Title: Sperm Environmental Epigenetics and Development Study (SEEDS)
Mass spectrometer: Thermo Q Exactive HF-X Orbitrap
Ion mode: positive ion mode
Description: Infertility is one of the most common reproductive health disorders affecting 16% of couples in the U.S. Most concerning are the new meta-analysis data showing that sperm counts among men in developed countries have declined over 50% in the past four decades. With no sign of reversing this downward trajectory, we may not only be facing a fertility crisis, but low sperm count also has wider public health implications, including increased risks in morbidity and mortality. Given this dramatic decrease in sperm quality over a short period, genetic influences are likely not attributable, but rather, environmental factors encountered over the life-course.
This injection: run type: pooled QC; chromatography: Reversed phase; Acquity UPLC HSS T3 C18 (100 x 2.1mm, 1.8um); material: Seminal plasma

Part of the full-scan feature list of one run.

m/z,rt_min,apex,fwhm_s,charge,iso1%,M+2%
643.621,3.74,6.0e6,4,3,73,-
486.472,3.74,5.0e6,7,-,-,-
486.723,3.74,4.6e6,7,-,-,-
232.376,3.74,3.7e6,9,-,-,-
169.097,3.74,3.1e6,4,-,-,-
483.720,3.74,2.8e6,6,-,-,-
432.717,3.74,1.6e6,7,-,-,-
86.032,3.74,1.5e6,9,-,-,-
576.620,3.74,1.3e6,7,-,-,-
115.039,3.74,8.7e5,14,-,-,-
173.081,3.76,1.9e7,4,1,8,-
461.228,3.76,9.1e6,6,3,62,-
492.985,3.76,8.3e6,5,-,-,-
254.136,3.76,7.2e6,6,1,14,-
393.987,3.76,6.5e6,5,-,-,-
233.152,3.76,6.1e6,13,-,-,-
144.102,3.76,6.0e6,6,-,-,-
541.026,3.76,5.8e6,4,-,-,-
584.598,3.76,4.4e6,5,3,86,-
394.388,3.76,4.0e6,5,-,-,-
195.063,3.76,1.7e6,10,-,-,-
187.144,3.76,1.5e6,7,-,-,-
394.589,3.76,1.2e6,5,-,-,-
316.498,3.76,8.4e5,16,-,-,-
136.076,3.78,1.3e7,4,-,-,-
655.975,3.78,1.2e7,5,3,107,-
182.081,3.78,9.6e6,5,-,-,-
394.188,3.78,7.5e6,5,-,-,-
123.044,3.78,7.2e6,5,-,-,-
165.055,3.78,5.4e6,4,-,-,-
422.199,3.78,4.4e6,6,-,-,-
91.054,3.78,3.6e6,5,-,-,-
310.129,3.78,2.3e6,8,-,-,-
95.049,3.78,2.0e6,5,-,-,-
505.712,3.78,8.3e5,5,-,-,-
149.012,3.81,1.3e7,5,-,-,-
149.027,3.81,4.8e6,6,-,-,-
111.011,3.81,4.7e6,6,-,-,-
159.047,3.81,4.5e6,6,-,-,-
281.014,3.81,4.1e6,6,-,-,-
328.139,3.81,3.3e6,7,-,-,-
125.027,3.81,3.3e6,6,-,-,-
192.073,3.81,2.7e6,6,-,-,-
265.041,3.81,2.1e6,6,-,-,-
280.006,3.81,1.6e6,6,-,-,-
486.722,3.83,1.7e7,6,-,-,-
205.089,3.83,1.5e7,6,1,8,-
486.973,3.83,9.8e6,6,-,-,-
250.076,3.83,8.0e6,6,1,23,-
648.293,3.83,6.7e6,7,-,-,-
263.092,3.83,6.0e6,6,-,-,-
487.224,3.83,3.9e6,5,-,-,-
133.032,3.83,3.0e6,7,-,-,-
163.042,3.83,1.8e6,6,-,-,-
173.063,3.83,1.1e6,6,-,-,-
470.475,3.85,1.1e7,6,2,54,-
470.725,3.85,1.0e7,6,-,-,-
627.299,3.85,2.8e6,4,3,60,-
555.921,3.85,9.5e5,6,3,78,-
149.012,3.88,1.5e7,7,-,-,-
134.997,3.88,1.4e7,13,1,2,-
325.685,3.88,4.9e6,4,-,-,-
203.223,3.88,2.3e6,35,-,-,-
471.233,3.88,2.0e6,6,3,91,-
223.108,3.90,2.3e7,4,-,-,-
504.577,3.90,2.4e6,10,-,-,-
201.123,3.92,9.2e6,4,-,-,-
400.531,3.92,5.3e6,4,-,-,-
300.399,3.92,3.9e6,4,-,-,-
229.118,3.92,2.8e6,4,-,-,-
314.182,3.92,2.1e6,8,-,-,-
300.650,3.92,2.0e6,4,-,-,-
129.102,3.92,1.8e6,6,-,-,-
322.169,3.92,1.6e6,9,-,-,-
141.052,3.92,1.5e6,6,-,-,-
113.107,3.92,1.5e6,6,-,-,-
124.039,3.92,8.3e5,36,-,-,-
532.926,3.95,6.8e6,6,3,87,-
155.068,3.95,2.4e6,6,-,-,-
326.674,3.95,1.1e6,6,-,-,-
183.063,3.95,9.9e5,7,-,-,-
164.985,3.97,2.6e7,10,-,-,-
118.123,3.97,1.7e7,10,-,-,-
150.969,3.97,9.1e6,12,-,-,-
104.107,4.00,1.9e7,93,-,-,-
134.997,4.00,1.4e7,9,-,-,-
355.516,4.00,1.0e7,6,-,-,-
448.954,4.00,4.4e6,7,-,-,-
598.270,4.00,3.7e6,7,-,-,-
171.063,4.00,3.4e6,6,-,-,-
162.991,4.00,2.6e6,400,-,-,-
83.022,4.00,2.0e6,28,-,-,-
90.977,4.00,9.6e5,44,-,-,-
132.958,4.02,1.3e7,9,-,-,-
154.084,4.02,1.0e6,30,-,-,-
413.224,4.05,1.4e7,4,-,-,-
201.123,4.07,2.6e6,4,-,-,-
318.191,4.07,1.7e6,12,-,-,-
320.207,4.07,1.7e6,8,-,-,-
439.237,4.10,7.8e6,5,-,-,-
438.986,4.10,6.3e6,5,-,-,-
741.864,4.10,4.9e6,5,2,65,-
452.207,4.10,4.8e6,8,-,-,-
452.457,4.10,4.1e6,8,-,-,-
213.098,4.10,1.8e6,12,-,-,-
235.080,4.12,3.1e6,18,-,-,-
136.076,4.12,2.2e6,8,-,-,-
332.414,4.12,1.9e6,9,2,29,-
132.958,4.15,1.4e7,6,-,-,-
120.981,4.15,3.8e6,26,-,-,-
332.665,4.15,1.4e6,9,-,-,-
136.076,4.17,1.1e7,6,-,-,-
301.116,4.17,8.4e6,6,-,-,-
116.071,4.17,5.8e6,7,-,-,-
91.054,4.17,2.3e6,7,-,-,-
153.052,4.17,9.7e5,9,-,-,-
621.914,4.19,8.0e6,6,-,-,-
627.316,4.19,6.1e6,6,-,-,-
622.115,4.19,6.0e6,6,-,-,-
627.517,4.19,5.7e6,6,-,-,-
621.714,4.19,4.4e6,6,-,-,-
447.228,4.19,4.1e6,10,-,-,-
627.116,4.19,3.9e6,6,-,-,-
622.315,4.19,3.6e6,6,-,-,-
518.430,4.19,3.3e6,6,-,-,-
627.717,4.19,3.2e6,6,-,-,-
522.932,4.19,3.0e6,6,-,-,-
518.597,4.19,2.7e6,6,-,-,-
523.099,4.19,2.2e6,6,-,-,-
354.172,4.19,2.1e6,6,-,-,-
622.516,4.19,1.7e6,6,-,-,-
518.764,4.19,1.6e6,6,-,-,-
290.166,4.19,1.3e6,6,-,-,-
164.985,4.22,2.7e7,27,-,-,-
407.956,4.22,2.5e7,7,-,-,-
408.207,4.22,2.3e7,7,-,-,-
149.012,4.22,1.9e7,21,-,-,-
118.123,4.22,1.7e7,108,-,-,-
134.997,4.22,1.3e7,16,-,-,-
249.076,4.22,6.6e6,6,-,-,-
140.068,4.22,4.5e6,13,-,-,-
269.222,4.22,4.1e6,5,2,33,-
252.805,4.22,1.1e6,7,-,-,-
157.084,4.27,2.7e7,4,-,-,-
399.221,4.27,1.8e7,4,-,-,-
357.693,4.27,5.8e6,4,-,-,-
357.944,4.27,4.1e6,4,-,-,-
413.223,4.27,3.6e6,9,-,-,-
476.588,4.27,3.1e6,6,-,-,-
520.993,4.29,1.2e7,4,-,-,-
694.322,4.29,1.1e7,4,3,64,-
521.247,4.29,7.3e6,11,-,-,-
203.054,4.29,2.1e6,6,-,-,-
229.113,4.32,1.6e7,6,-,-,-
223.064,4.32,9.7e6,131,-,-,-
194.118,4.32,2.8e6,7,-,-,-
353.192,4.34,1.9e7,4,-,-,-
609.807,4.34,1.7e7,7,2,57,-
481.544,4.34,1.1e7,10,3,67,-
361.410,4.34,8.9e6,10,-,-,-
476.223,4.34,6.9e6,10,3,63,-
486.868,4.34,6.4e6,10,3,64,-
117.222,4.34,4.4e6,7,-,-,-
486.532,4.34,4.3e6,7,-,-,-
78.091,4.34,3.1e6,7,-,-,-
365.403,4.34,3.0e6,10,-,-,-
117.305,4.34,3.0e6,7,-,-,-
342.861,4.34,2.9e6,6,3,51,-
483.534,4.34,2.9e6,7,-,-,-
117.223,4.34,2.6e6,7,-,-,-
714.332,4.34,2.1e6,7,-,-,-
412.194,4.34,1.7e6,6,-,-,-
481.998,4.37,4.9e6,6,-,-,-
482.249,4.37,4.2e6,6,-,-,-
642.329,4.37,3.2e6,6,3,78,-
84.381,4.39,4.8e6,7,-,-,-
355.166,4.39,2.8e6,7,-,-,-
84.382,4.39,2.8e6,7,-,-,-
84.464,4.39,2.5e6,7,-,-,-
84.465,4.39,1.4e6,7,-,-,-
386.227,4.39,1.2e6,6,-,-,-
126.445,4.39,1.1e6,4,-,-,-
391.881,4.39,8.2e5,8,-,-,-
350.178,4.41,9.3e6,7,3,49,-
463.233,4.41,9.0e6,5,-,-,-
516.782,4.41,7.4e6,7,2,50,-
171.063,4.41,4.5e6,7,-,-,-
355.502,4.41,3.6e6,7,-,-,-
391.547,4.41,2.4e6,7,-,-,-
524.765,4.41,1.7e6,5,-,-,-
466.904,4.44,2.2e7,4,3,64,-
449.888,4.44,1.7e7,4,-,-,-
565.013,4.44,3.4e6,5,2,77,-
565.264,4.44,2.2e6,5,2,57,-
639.794,4.46,1.9e7,4,2,58,-
247.129,4.46,3.6e6,9,-,-,-
117.057,4.46,3.6e6,5,-,-,-
753.350,4.46,1.3e6,5,-,-,-
132.081,4.48,2.5e7,5,-,-,-
227.079,4.48,1.4e7,5,-,-,-
91.054,4.48,4.1e6,5,-,-,-
169.047,4.48,1.9e6,5,-,-,-
482.495,4.53,1.8e7,7,-,-,-
458.521,4.53,1.4e7,4,3,58,-
642.658,4.53,9.8e6,7,3,106,-
463.845,4.53,6.8e6,4,-,-,-
679.296,4.53,5.7e6,4,-,-,-
482.997,4.53,3.9e6,6,-,-,-
571.280,4.53,2.3e6,7,3,90,-
385.256,4.53,1.7e6,11,-,-,-
694.316,4.53,1.7e6,5,3,90,-
482.245,4.55,1.6e7,7,2,61,-
520.989,4.55,1.4e6,5,2,55,-
164.985,4.57,2.6e7,8,-,-,-
149.012,4.57,2.1e7,13,-,-,-
134.997,4.57,1.1e7,17,-,-,-
150.969,4.57,7.0e6,106,-,-,-
409.554,4.57,1.9e6,4,-,-,-
86.096,4.59,1.9e7,4,-,-,-
219.054,4.59,2.9e6,10,-,-,-
343.161,4.62,1.6e7,7,-,-,-
124.039,4.62,1.6e7,6,-,-,-
457.302,4.62,4.4e6,4,-,-,-
156.102,4.62,1.9e6,6,-,-,-
96.044,4.62,1.4e6,4,-,-,-
229.176,4.62,1.3e6,7,-,-,-
229.172,4.62,1.0e6,13,-,-,-
129.055,4.62,9.9e5,28,-,-,-
229.140,4.62,8.1e5,17,-,-,-
343.630,4.64,2.2e7,4,2,31,-
229.160,4.64,4.0e6,16,-,-,-
229.163,4.64,2.2e6,13,-,-,-
229.131,4.64,1.1e6,10,-,-,-
229.090,4.64,9.4e5,7,-,-,-
480.288,4.64,8.8e5,11,-,-,-
569.273,4.64,8.7e5,6,-,-,-
120.981,4.66,2.5e6,54,-,-,-
527.238,4.66,1.6e6,10,-,-,-
527.489,4.66,1.4e6,13,-,-,-
164.985,4.69,2.7e7,7,-,-,-
86.096,4.69,2.4e7,10,1,5,-
230.152,4.69,7.0e6,11,1,10,9
273.118,4.69,2.2e6,13,-,-,-
115.075,4.69,2.0e6,6,-,-,-
229.371,4.69,1.9e6,7,-,-,-
228.937,4.69,1.7e6,11,-,-,-
153.052,4.69,1.7e6,10,-,-,-
113.060,4.69,1.6e6,6,-,-,-
323.854,4.69,8.1e5,10,-,-,-
149.012,4.71,2.0e7,6,-,-,-
549.497,4.71,5.9e6,9,-,-,-
479.284,4.71,3.6e6,11,-,-,-
127.039,4.71,2.5e6,140,-,-,-
70.065,4.71,1.2e6,11,-,-,-
501.266,4.71,9.0e5,7,-,-,-
474.229,4.73,1.3e7,4,-,-,-
229.135,4.73,1.1e6,10,-,-,-
552.750,4.78,9.7e6,4,-,-,-
552.500,4.78,8.2e6,6,2,57,-
555.793,4.78,5.4e6,7,-,-,-
553.252,4.78,2.6e6,6,-,-,-
147.113,4.78,1.6e6,9,-,-,-
188.071,4.81,2.6e7,5,-,-,-
433.193,4.81,1.3e7,6,-,-,-
146.060,4.81,2.5e6,6,-,-,-
622.915,4.81,2.3e6,6,-,-,-
622.715,4.81,2.0e6,5,-,-,-
181.084,4.81,1.2e6,38,-,-,-
522.667,4.83,1.8e7,4,-,-,-
653.082,4.83,1.5e7,4,-,-,-
376.171,4.83,3.9e6,9,-,-,-
229.119,4.86,3.0e6,6,-,-,-
269.222,4.86,8.1e5,14,-,-,-
445.217,4.88,1.1e7,7,-,-,-
612.056,4.88,7.7e6,4,-,-,-
186.124,4.88,2.8e6,6,-,-,-
458.488,4.88,2.3e6,7,-,-,-
199.058,4.88,9.1e5,4,-,-,-
134.997,4.90,1.2e7,6,-,-,-
288.180,4.90,2.3e6,6,-,-,-
163.977,4.93,1.6e7,75,-,-,-
132.958,4.93,1.3e7,37,-,-,-
85.028,4.93,5.0e6,4,-,-,-
187.096,4.93,4.0e6,4,-,-,-
237.079,4.93,3.5e6,457,-,-,-
432.209,4.93,3.0e6,6,-,-,-
149.012,4.95,2.7e7,13,-,-,-
517.497,4.95,1.8e7,6,-,-,-
517.247,4.95,1.6e7,6,2,57,-
268.152,4.95,6.6e6,6,-,-,-
689.326,4.95,3.4e6,6,-,-,-
247.167,4.95,2.0e6,10,-,-,-
144.102,4.95,1.4e6,13,-,-,-
209.078,4.95,1.1e6,7,-,-,-
136.076,4.98,5.0e6,6,-,-,-
182.080,4.98,2.1e6,9,-,-,-
268.214,4.98,1.6e6,6,-,-,-
91.054,4.98,1.3e6,10,-,-,-
623.312,4.98,1.0e6,6,-,-,-
157.084,5.00,1.7e7,6,-,-,-
173.029,5.00,1.7e7,78,-,-,-
828.601,5.00,1.1e7,5,-,-,-
690.668,5.00,1.0e7,6,-,-,-
828.400,5.00,9.3e6,5,1,10,-
690.835,5.00,8.3e6,5,-,-,-
828.801,5.00,8.2e6,5,-,-,-
829.002,5.00,4.8e6,5,-,-,-
690.333,5.00,4.8e6,6,-,-,-
592.145,5.00,4.1e6,5,-,-,-
592.002,5.00,3.6e6,5,-,-,-
592.431,5.00,2.3e6,5,-,-,-
631.548,5.00,1.8e6,6,-,-,-
135.102,5.00,1.6e6,6,-,-,-
555.030,5.03,1.4e6,6,-,-,-
554.780,5.03,1.1e6,7,2,74,-
179.068,5.03,8.7e5,19,-,-,-
396.196,5.05,9.5e6,6,-,-,-
523.250,5.05,6.0e6,6,3,84,-
584.504,5.05,4.4e6,6,-,-,-
487.255,5.05,1.9e6,6,-,-,-
487.422,5.05,1.7e6,6,-,-,-
195.063,5.05,9.8e5,9,-,-,-
181.072,5.08,2.4e7,6,-,-,-
364.688,5.08,2.2e7,4,-,-,-
471.999,5.08,1.8e7,4,-,-,-
471.749,5.08,1.7e7,6,-,-,-
584.705,5.08,3.8e6,4,-,-,-
584.304,5.08,2.8e6,4,-,-,-
584.905,5.08,1.8e6,10,-,-,-
730.379,5.08,1.5e6,6,-,-,-
628.522,5.10,1.0e6,7,-,-,-
140.068,5.12,4.4e6,17,-,-,-
535.942,5.15,2.8e7,8,-,-,-
535.608,5.15,1.7e7,8,2,105,-
803.159,5.15,1.6e7,8,2,52,-
643.330,5.15,1.6e7,8,-,-,-
802.909,5.15,9.4e6,8,2,149,-
536.276,5.15,9.0e6,6,-,-,-
114.091,5.15,5.0e6,8,-,-,-
459.523,5.15,3.2e6,8,-,-,-
459.236,5.15,2.3e6,6,-,-,-
136.073,5.15,1.9e6,8,-,-,-
653.512,5.15,1.6e6,8,-,-,-
650.718,5.15,1.1e6,15,-,-,-
675.139,5.15,8.0e5,7,-,-,-
491.770,5.17,1.3e7,8,2,47,-
459.379,5.17,3.7e6,12,-,-,-
616.158,5.17,2.4e6,5,-,-,-
459.666,5.17,2.3e6,8,-,-,-
808.905,5.17,1.8e6,11,-,-,-
302.196,5.20,5.1e6,8,-,-,-
130.159,5.20,1.8e6,8,-,-,-
828.797,5.23,3.5e6,5,-,-,-
690.832,5.23,3.0e6,5,-,-,-
828.597,5.23,2.5e6,5,-,-,-
690.665,5.23,2.1e6,5,3,83,-
828.997,5.23,1.8e6,6,-,-,-
829.198,5.23,1.7e6,5,-,-,-
691.166,5.23,1.3e6,5,-,-,-
380.544,5.23,1.3e6,6,-,-,-
657.071,5.28,7.3e6,4,-,-,-
778.999,5.28,6.0e6,5,-,-,-
649.000,5.28,3.9e6,5,-,-,-
749.837,5.28,2.1e6,6,-,-,-
662.807,5.28,2.0e6,8,-,-,-
617.117,5.28,1.4e6,6,-,-,-
514.432,5.28,1.3e6,8,-,-,-
535.939,5.30,1.4e7,8,-,-,-
536.106,5.30,1.2e7,8,-,-,-
643.326,5.30,1.1e7,8,-,-,-
643.527,5.30,6.5e6,8,-,-,-
536.273,5.30,6.2e6,8,-,-,-
803.656,5.30,5.8e6,8,-,-,-
803.907,5.30,4.0e6,9,-,-,-
536.440,5.30,3.3e6,9,-,-,-
643.728,5.30,1.9e6,9,-,-,-
804.157,5.30,1.8e6,8,-,-,-
536.609,5.30,1.4e6,15,-,-,-
642.926,5.33,2.5e7,8,1,4,-
136.076,5.33,3.1e6,8,-,-,-
182.081,5.33,3.0e6,6,-,-,-
804.408,5.33,9.4e5,23,-,-,-
139.073,5.35,1.3e7,9,-,-,-
482.856,5.35,6.1e6,5,-,-,-
482.656,5.35,4.4e6,5,-,-,-
83.022,5.35,1.3e6,6,-,-,-
302.196,5.38,1.1e7,6,-,-,-
649.338,5.38,4.0e6,9,-,-,-
649.589,5.38,3.7e6,11,-,-,-
520.073,5.38,2.4e6,6,-,-,-
610.297,5.40,5.9e6,6,2,54,-
610.046,5.40,5.0e6,6,-,-,-
488.238,5.40,2.6e6,6,-,-,-
482.254,5.43,8.6e5,16,-,-,-
648.335,5.45,2.5e7,8,-,-,-
648.535,5.45,2.1e7,9,-,-,-
648.134,5.45,1.5e7,8,-,-,-
648.736,5.45,1.4e7,8,-,-,-
540.447,5.45,1.2e7,8,3,64,-
540.280,5.45,8.2e6,6,3,144,-
